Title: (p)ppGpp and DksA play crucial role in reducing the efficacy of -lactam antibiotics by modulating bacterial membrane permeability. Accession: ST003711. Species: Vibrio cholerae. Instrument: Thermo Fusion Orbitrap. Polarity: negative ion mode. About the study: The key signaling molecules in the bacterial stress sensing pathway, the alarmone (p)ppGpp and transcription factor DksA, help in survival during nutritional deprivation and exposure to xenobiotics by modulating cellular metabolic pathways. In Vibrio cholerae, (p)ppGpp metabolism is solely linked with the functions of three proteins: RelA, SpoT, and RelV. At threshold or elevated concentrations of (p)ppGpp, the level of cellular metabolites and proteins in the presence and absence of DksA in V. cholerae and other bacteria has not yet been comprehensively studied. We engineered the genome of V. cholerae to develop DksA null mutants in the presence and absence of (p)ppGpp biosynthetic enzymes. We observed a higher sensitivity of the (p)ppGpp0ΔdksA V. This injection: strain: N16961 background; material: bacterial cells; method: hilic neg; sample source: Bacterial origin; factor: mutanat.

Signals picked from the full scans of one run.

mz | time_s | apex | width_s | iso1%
344.183 | 278 | 2.4e4 | 23 | 21
214.049 | 278 | 2.2e4 | 39 | -
380.062 | 278 | 1.6e4 | 30 | -
280.104 | 278 | 9.2e3 | 35 | -
503.882 | 278 | 9.1e3 | 27 | -
603.150 | 278 | 8.4e3 | 23 | -
356.219 | 278 | 7.5e3 | 7 | -
686.142 | 278 | 6.9e3 | 19 | -
520.729 | 278 | 6.5e3 | 14 | -
283.078 | 280 | 3.5e4 | 34 | -
217.030 | 280 | 2.6e4 | 30 | -
204.020 | 280 | 2.6e4 | 44 | -
283.069 | 280 | 1.5e4 | 9 | -
220.083 | 280 | 1.4e4 | 19 | -
505.879 | 280 | 1.1e4 | 28 | -
372.864 | 280 | 1.0e4 | 16 | -
188.046 | 280 | 9.4e3 | 37 | -
234.158 | 280 | 8.1e3 | 222 | -
444.800 | 280 | 7.9e3 | 14 | -
284.971 | 280 | 6.8e3 | 9 | -
198.075 | 280 | 6.8e3 | 28 | -
228.064 | 281 | 2.7e4 | 37 | -
206.017 | 281 | 9.8e3 | 21 | -
439.979 | 281 | 5.6e3 | 12 | -
522.727 | 281 | 4.7e3 | 11 | -
149.045 | 283 | 3.9e4 | 28 | -
296.934 | 283 | 2.2e4 | 19 | -
370.867 | 283 | 1.4e4 | 19 | -
446.797 | 283 | 1.0e4 | 16 | -
258.978 | 283 | 1.0e4 | 18 | -
298.932 | 283 | 9.6e3 | 14 | -
207.027 | 283 | 6.5e3 | 16 | -
212.090 | 283 | 6.4e3 | 35 | -
133.050 | 283 | 5.7e3 | 9 | -
280.960 | 283 | 5.4e3 | 16 | -
121.039 | 283 | 5.4e3 | 43 | -
158.082 | 283 | 5.2e3 | 37 | -
304.838 | 285 | 2.2e4 | 12 | -
338.109 | 285 | 2.0e4 | 11 | -
238.937 | 285 | 1.9e4 | 11 | -
192.949 | 285 | 1.7e4 | 14 | -
160.061 | 285 | 1.6e4 | 12 | -
286.867 | 285 | 1.6e4 | 16 | -
340.814 | 285 | 1.5e4 | 9 | -
510.661 | 285 | 1.4e4 | 11 | -
450.706 | 285 | 1.3e4 | 14 | -
288.864 | 285 | 1.1e4 | 9 | -
512.659 | 285 | 9.8e3 | 12 | -
436.729 | 285 | 9.4e3 | 21 | -
252.952 | 285 | 9.1e3 | 19 | -
176.975 | 285 | 9.0e3 | 14 | -
434.732 | 285 | 8.1e3 | 11 | -
602.566 | 285 | 8.0e3 | 12 | -
257.240 | 285 | 7.9e3 | 138 | -
306.835 | 285 | 6.8e3 | 12 | -
524.638 | 285 | 6.6e3 | 12 | -
458.823 | 285 | 6.0e3 | 7 | -
222.963 | 285 | 5.7e3 | 11 | -
660.524 | 285 | 5.5e3 | 11 | -
216.036 | 285 | 5.2e3 | 21 | -
207.139 | 285 | 4.8e3 | 23 | -
228.908 | 287 | 4.0e4 | 12 | -
257.028 | 287 | 3.2e4 | 11 | -
302.841 | 287 | 3.1e4 | 12 | -
378.770 | 287 | 2.1e4 | 12 | -
230.905 | 287 | 1.7e4 | 11 | -
217.971 | 287 | 1.6e4 | 14 | -
376.773 | 287 | 1.6e4 | 12 | -
279.858 | 287 | 1.6e4 | 14 | -
201.997 | 287 | 1.6e4 | 12 | -
526.636 | 287 | 1.5e4 | 14 | -
454.700 | 287 | 1.4e4 | 14 | -
212.934 | 287 | 1.3e4 | 11 | -
338.817 | 287 | 1.2e4 | 16 | -
400.111 | 287 | 1.1e4 | 14 | -
528.633 | 287 | 1.1e4 | 19 | -
380.768 | 287 | 1.0e4 | 11 | -
140.986 | 287 | 1.0e4 | 142 | -
264.885 | 287 | 9.9e3 | 9 | -
360.799 | 287 | 9.5e3 | 12 | -
362.796 | 287 | 8.9e3 | 12 | -
266.882 | 287 | 8.6e3 | 9 | -
204.034 | 287 | 7.8e3 | 27 | -
600.568 | 287 | 7.3e3 | 16 | -
312.869 | 287 | 7.0e3 | 16 | -
235.919 | 287 | 6.4e3 | 11 | -
214.996 | 287 | 6.2e3 | 7 | -
474.044 | 287 | 6.2e3 | 11 | -
414.747 | 287 | 5.5e3 | 11 | -
508.664 | 287 | 5.4e3 | 11 | -
676.498 | 287 | 5.4e3 | 7 | -
183.103 | 287 | 4.8e3 | 16 | -
174.978 | 289 | 3.4e4 | 12 | -
452.703 | 289 | 1.8e4 | 16 | -
277.861 | 289 | 1.6e4 | 11 | -
358.014 | 289 | 1.1e4 | 28 | -
216.945 | 289 | 8.1e3 | 18 | -
154.975 | 289 | 6.9e3 | 12 | -
438.726 | 289 | 6.5e3 | 11 | -
117.007 | 289 | 6.2e3 | 7 | -
187.061 | 289 | 5.9e3 | 12 | -
93.009 | 289 | 5.2e3 | 53 | -
281.855 | 289 | 5.0e3 | 9 | -
283.082 | 290 | 6.8e3 | 14 | -
211.134 | 290 | 5.3e3 | 19 | -
390.295 | 290 | 5.1e3 | 52 | -
615.789 | 290 | 5.1e3 | 16 | -
601.153 | 292 | 2.6e4 | 25 | 30
366.046 | 292 | 1.8e4 | 28 | -
164.839 | 292 | 7.8e3 | 27 | -
412.091 | 292 | 7.1e3 | 25 | -
263.890 | 292 | 5.4e3 | 23 | -
387.276 | 292 | 5.0e3 | 36 | -
356.017 | 294 | 2.7e4 | 30 | -
391.994 | 294 | 2.0e4 | 28 | -
393.991 | 294 | 1.3e4 | 30 | -
340.043 | 294 | 7.1e3 | 25 | -
469.921 | 294 | 6.6e3 | 28 | -
210.932 | 294 | 5.8e3 | 19 | -
507.877 | 294 | 5.6e3 | 25 | -
310.898 | 294 | 5.2e3 | 25 | -
465.926 | 296 | 1.3e4 | 28 | -
429.950 | 296 | 1.0e4 | 27 | -
310.994 | 296 | 6.4e3 | 71 | -
238.065 | 296 | 5.9e3 | 50 | -
366.770 | 296 | 4.9e3 | 9 | -
220.971 | 297 | 2.5e4 | 39 | -
189.088 | 297 | 6.3e3 | 20 | -
85.004 | 297 | 5.2e3 | 43 | -
356.741 | 297 | 5.0e3 | 27 | -
208.935 | 299 | 1.2e4 | 21 | -
168.858 | 299 | 5.5e3 | 43 | -
113.061 | 299 | 5.4e3 | 94 | -
166.835 | 299 | 5.3e3 | 18 | -
283.786 | 299 | 4.9e3 | 32 | -
222.968 | 301 | 1.2e4 | 87 | -
299.011 | 301 | 1.1e4 | 14 | -
163.839 | 301 | 5.2e3 | 30 | -
173.004 | 301 | 5.1e3 | 25 | -
116.928 | 303 | 5.1e4 | 28 | -
108.021 | 303 | 9.0e3 | 43 | -
199.981 | 303 | 7.5e3 | 9 | -
118.041 | 303 | 6.9e3 | 190 | -
618.446 | 303 | 5.8e3 | 12 | -
702.360 | 303 | 5.2e3 | 28 | -
144.066 | 303 | 4.8e3 | 52 | -
120.929 | 303 | 4.6e3 | 11 | -
243.018 | 304 | 2.3e4 | 20 | -
150.042 | 304 | 1.2e4 | 21 | -
300.825 | 304 | 9.7e3 | 12 | -
188.972 | 304 | 7.6e3 | 69 | -
374.758 | 304 | 5.8e3 | 11 | -
232.005 | 304 | 4.7e3 | 21 | -
231.015 | 306 | 3.7e4 | 9 | -
131.035 | 306 | 3.6e4 | 12 | -
172.962 | 306 | 2.7e4 | 11 | -
190.933 | 306 | 1.9e4 | 12 | -
212.981 | 306 | 1.7e4 | 11 | -
277.842 | 306 | 1.4e4 | 11 | -
262.869 | 306 | 1.2e4 | 12 | -
198.965 | 306 | 1.1e4 | 11 | -
264.866 | 306 | 9.5e3 | 12 | -
268.971 | 306 | 9.2e3 | 7 | -
226.892 | 306 | 8.8e3 | 12 | -
174.959 | 306 | 8.4e3 | 9 | -
215.955 | 306 | 7.7e3 | 9 | -
177.845 | 306 | 6.1e3 | 36 | -
486.554 | 306 | 5.8e3 | 28 | -
446.622 | 306 | 5.4e3 | 34 | -
450.688 | 306 | 5.0e3 | 11 | -
284.851 | 306 | 5.0e3 | 9 | -
215.067 | 308 | 2.4e4 | 9 | -
275.845 | 308 | 1.3e4 | 12 | -
150.980 | 308 | 7.7e3 | 12 | -
376.755 | 308 | 7.6e3 | 9 | -
372.690 | 308 | 7.3e3 | 46 | -
136.040 | 308 | 4.8e3 | 29 | -
218.067 | 310 | 1.4e4 | 13 | -
178.943 | 310 | 6.7e3 | 92 | -
227.033 | 310 | 4.8e3 | 32 | -
209.067 | 312 | 1.9e4 | 16 | -
227.140 | 312 | 1.9e4 | 9 | -
221.976 | 313 | 1.1e4 | 21 | -
977.496 | 313 | 6.9e3 | 21 | -
258.146 | 313 | 6.6e3 | 11 | -
462.596 | 313 | 6.4e3 | 34 | -
218.960 | 313 | 6.0e3 | 50 | -
127.015 | 313 | 5.9e3 | 62 | -
398.846 | 313 | 4.7e3 | 28 | -
144.973 | 315 | 2.3e4 | 138 | -
925.491 | 315 | 9.7e3 | 34 | 62
238.937 | 315 | 7.1e3 | 14 | -
158.127 | 315 | 6.5e3 | 145 | -
246.021 | 315 | 6.4e3 | 16 | -
348.804 | 315 | 5.3e3 | 16 | -
986.980 | 315 | 5.1e3 | 14 | -
153.868 | 317 | 4.2e4 | 46 | -
155.866 | 317 | 2.6e4 | 53 | -
138.971 | 317 | 2.6e4 | 9 | -
201.802 | 317 | 2.4e4 | 20 | -
164.839 | 317 | 1.8e4 | 7 | -
158.847 | 317 | 1.8e4 | 7 | -
193.816 | 317 | 1.2e4 | 14 | -
161.842 | 317 | 1.0e4 | 30 | -
386.666 | 317 | 8.8e3 | 59 | -
261.893 | 317 | 8.8e3 | 36 | -
166.833 | 317 | 7.6e3 | 9 | -
221.852 | 317 | 6.9e3 | 32 | -
179.842 | 317 | 6.6e3 | 39 | -
219.855 | 317 | 6.6e3 | 27 | -
135.031 | 317 | 6.2e3 | 25 | -
192.949 | 317 | 5.6e3 | 9 | -
544.513 | 317 | 5.4e3 | 23 | -
286.867 | 317 | 5.1e3 | 7 | -
522.552 | 317 | 5.0e3 | 20 | -
374.222 | 317 | 5.0e3 | 13 | -
217.119 | 317 | 4.5e3 | 14 | -
190.952 | 319 | 1.9e4 | 14 | -
228.908 | 319 | 1.8e4 | 16 | -
205.083 | 319 | 1.5e4 | 16 | -
302.840 | 319 | 1.5e4 | 12 | -
304.838 | 319 | 1.1e4 | 14 | -
174.978 | 319 | 1.1e4 | 11 | -
452.703 | 319 | 8.7e3 | 11 | -
277.861 | 319 | 8.5e3 | 9 | -
420.251 | 319 | 8.1e3 | 89 | -
454.701 | 319 | 7.9e3 | 11 | -
193.072 | 319 | 6.4e3 | 14 | -
152.936 | 319 | 5.1e3 | 34 | -
318.096 | 321 | 1.1e4 | 18 | -
526.636 | 321 | 9.9e3 | 11 | -
279.858 | 321 | 9.3e3 | 9 | -
168.914 | 321 | 8.5e3 | 53 | -
314.885 | 321 | 8.3e3 | 53 | -
376.773 | 321 | 7.7e3 | 12 | -
362.797 | 321 | 7.0e3 | 9 | -
252.952 | 321 | 5.8e3 | 18 | -
360.799 | 321 | 5.3e3 | 7 | -
241.181 | 321 | 5.0e3 | 71 | -
299.099 | 321 | 4.6e3 | 12 | -
159.077 | 322 | 3.2e4 | 16 | -
251.077 | 322 | 2.4e4 | 11 | -
253.093 | 322 | 1.9e4 | 18 | -
977.999 | 322 | 1.1e4 | 16 | -
280.812 | 322 | 8.0e3 | 83 | -
402.118 | 322 | 5.9e3 | 14 | -
230.905 | 322 | 5.7e3 | 14 | -
978.500 | 322 | 5.5e3 | 9 | -
300.965 | 322 | 5.4e3 | 46 | -
244.068 | 324 | 9.4e3 | 16 | -
282.809 | 324 | 8.7e3 | 66 | -
203.056 | 324 | 8.5e3 | 9 | -
473.218 | 324 | 6.6e3 | 110 | -
272.874 | 324 | 5.9e3 | 34 | -
216.908 | 324 | 5.4e3 | 52 | -
500.658 | 326 | 4.0e4 | 32 | 44
514.673 | 326 | 1.8e4 | 18 | 62
513.665 | 326 | 1.6e4 | 34 | 63
477.173 | 326 | 8.0e3 | 7 | -
255.997 | 326 | 6.1e3 | 11 | -
169.877 | 326 | 5.8e3 | 7 | -
193.091 | 326 | 4.8e3 | 7 | -
123.028 | 326 | 4.8e3 | 30 | -
394.679 | 326 | 4.7e3 | 9 | -
146.082 | 328 | 4.5e4 | 12 | -
237.092 | 328 | 4.4e4 | 9 | -
499.650 | 328 | 2.5e4 | 16 | 38
91.004 | 328 | 2.5e4 | 151 | -
924.487 | 328 | 2.1e4 | 30 | 91
258.918 | 328 | 1.3e4 | 11 | -
239.077 | 328 | 1.3e4 | 20 | -
240.952 | 328 | 9.5e3 | 37 | -
190.004 | 328 | 8.9e3 | 14 | -
200.033 | 328 | 6.5e3 | 12 | -
306.854 | 328 | 6.4e3 | 41 | -
334.849 | 328 | 5.9e3 | 9 | -
232.038 | 328 | 5.7e3 | 11 | -
356.742 | 328 | 5.4e3 | 28 | -
332.851 | 328 | 5.4e3 | 9 | -
966.516 | 328 | 5.4e3 | 18 | 81
113.024 | 329 | 1.9e4 | 20 | -
242.052 | 329 | 1.9e4 | 12 | -
214.049 | 329 | 1.4e4 | 16 | -
923.000 | 329 | 1.3e4 | 18 | 110
225.062 | 329 | 1.2e4 | 16 | -
278.044 | 329 | 8.8e3 | 14 | -
532.263 | 329 | 7.7e3 | 9 | -
191.056 | 329 | 6.9e3 | 25 | -
296.135 | 329 | 6.9e3 | 9 | -
136.863 | 329 | 6.2e3 | 69 | -
229.953 | 329 | 5.7e3 | 14 | -
410.711 | 329 | 5.3e3 | 21 | -
326.111 | 329 | 4.7e3 | 32 | -
206.879 | 329 | 4.7e3 | 21 | -
372.151 | 329 | 4.6e3 | 9 | -
188.056 | 331 | 4.3e4 | 11 | -
509.663 | 331 | 1.8e4 | 27 | 41
143.035 | 331 | 1.8e4 | 18 | -
187.010 | 331 | 1.6e4 | 53 | -
253.999 | 331 | 1.6e4 | 14 | -
522.671 | 331 | 1.4e4 | 12 | 45
304.856 | 331 | 1.0e4 | 27 | -
134.028 | 331 | 5.1e3 | 12 | -
508.655 | 333 | 2.8e4 | 34 | 37
163.040 | 333 | 8.5e3 | 30 | -
359.120 | 333 | 7.9e3 | 11 | -
184.010 | 333 | 5.3e3 | 41 | -
232.975 | 335 | 2.8e4 | 67 | -
338.929 | 335 | 7.6e3 | 34 | -
344.183 | 335 | 7.3e3 | 11 | -
230.924 | 335 | 6.8e3 | 18 | -
187.989 | 335 | 6.3e3 | 9 | -
198.017 | 335 | 5.4e3 | 9 | -
468.829 | 335 | 4.9e3 | 16 | -
494.639 | 335 | 4.6e3 | 7 | -
252.989 | 336 | 1.5e4 | 14 | -
250.093 | 336 | 1.4e4 | 9 | -
212.033 | 336 | 1.3e4 | 12 | -
318.976 | 336 | 8.0e3 | 7 | -
256.156 | 336 | 8.0e3 | 12 | -
261.979 | 336 | 7.2e3 | 19 | -
176.981 | 336 | 6.2e3 | 50 | -
277.033 | 336 | 6.0e3 | 12 | -
324.742 | 336 | 5.4e3 | 25 | -
128.959 | 338 | 4.6e4 | 11 | -
280.008 | 338 | 8.3e3 | 11 | -
360.823 | 338 | 7.9e3 | 27 | -
370.852 | 338 | 5.7e3 | 30 | -
362.820 | 338 | 5.4e3 | 21 | -
135.031 | 338 | 5.0e3 | 21 | -
116.972 | 340 | 4.4e4 | 55 | -
144.973 | 340 | 2.7e4 | 28 | -
558.065 | 340 | 1.5e4 | 9 | -
256.903 | 340 | 1.3e4 | 11 | -
227.937 | 340 | 1.2e4 | 7 | -
182.970 | 340 | 1.2e4 | 11 | -
194.956 | 340 | 8.7e3 | 21 | -
237.015 | 340 | 7.8e3 | 12 | -
540.054 | 340 | 7.3e3 | 21 | -
244.903 | 340 | 7.1e3 | 12 | -
330.815 | 340 | 6.4e3 | 16 | -
252.109 | 340 | 6.3e3 | 7 | -
254.986 | 340 | 5.4e3 | 11 | -
364.868 | 340 | 4.9e3 | 21 | -
280.888 | 340 | 4.9e3 | 20 | -
172.958 | 340 | 4.9e3 | 25 | -
191.067 | 342 | 1.6e4 | 9 | -
156.078 | 342 | 1.3e4 | 9 | -
314.980 | 342 | 8.9e3 | 27 | -
92.025 | 342 | 7.4e3 | 163 | -
442.768 | 342 | 6.6e3 | 18 | -
153.030 | 342 | 6.3e3 | 41 | -
328.817 | 342 | 6.3e3 | 21 | -
444.766 | 342 | 5.9e3 | 21 | -
332.833 | 342 | 5.8e3 | 7 | -
352.945 | 342 | 5.7e3 | 27 | -
370.833 | 342 | 5.5e3 | 16 | -
112.999 | 342 | 4.8e3 | 67 | -
210.932 | 342 | 4.8e3 | 25 | -
398.674 | 342 | 4.7e3 | 30 | -
134.943 | 344 | 3.2e4 | 37 | -
314.731 | 344 | 1.5e4 | 60 | -
118.969 | 344 | 1.4e4 | 35 | -
270.859 | 344 | 1.4e4 | 20 | -
143.978 | 344 | 1.2e4 | 64 | -
322.744 | 344 | 1.2e4 | 21 | -
134.926 | 344 | 1.2e4 | 27 | -
131.071 | 344 | 1.2e4 | 16 | -
246.814 | 344 | 1.1e4 | 21 | -
344.791 | 344 | 1.1e4 | 23 | -
203.023 | 344 | 1.0e4 | 52 | -
320.747 | 344 | 9.7e3 | 20 | -
368.836 | 344 | 9.4e3 | 23 | -
346.789 | 344 | 9.1e3 | 30 | -
169.877 | 344 | 7.6e3 | 12 | -
494.654 | 344 | 7.2e3 | 37 | -
159.992 | 344 | 6.8e3 | 32 | -
420.721 | 344 | 6.8e3 | 27 | -
220.996 | 344 | 6.5e3 | 46 | -
394.896 | 344 | 6.3e3 | 18 | -
394.679 | 344 | 6.2e3 | 11 | -
328.901 | 344 | 6.1e3 | 27 | -
254.885 | 344 | 6.0e3 | 20 | -
420.779 | 344 | 5.9e3 | 9 | -
414.706 | 344 | 5.5e3 | 19 | -
320.804 | 344 | 5.4e3 | 32 | -
143.021 | 344 | 5.3e3 | 21 | -
246.872 | 344 | 5.2e3 | 14 | -
468.612 | 344 | 5.0e3 | 12 | -
165.040 | 345 | 3.2e4 | 34 | -
185.046 | 345 | 2.9e4 | 7 | -
141.056 | 345 | 2.1e4 | 9 | -
192.959 | 345 | 1.8e4 | 48 | -
97.066 | 345 | 1.8e4 | 9 | -
254.968 | 345 | 1.3e4 | 25 | -
150.002 | 345 | 1.2e4 | 112 | -
240.798 | 345 | 1.2e4 | 32 | -
262.846 | 345 | 9.9e3 | 23 | -
384.867 | 345 | 9.4e3 | 16 | -
336.778 | 345 | 8.9e3 | 41 | -
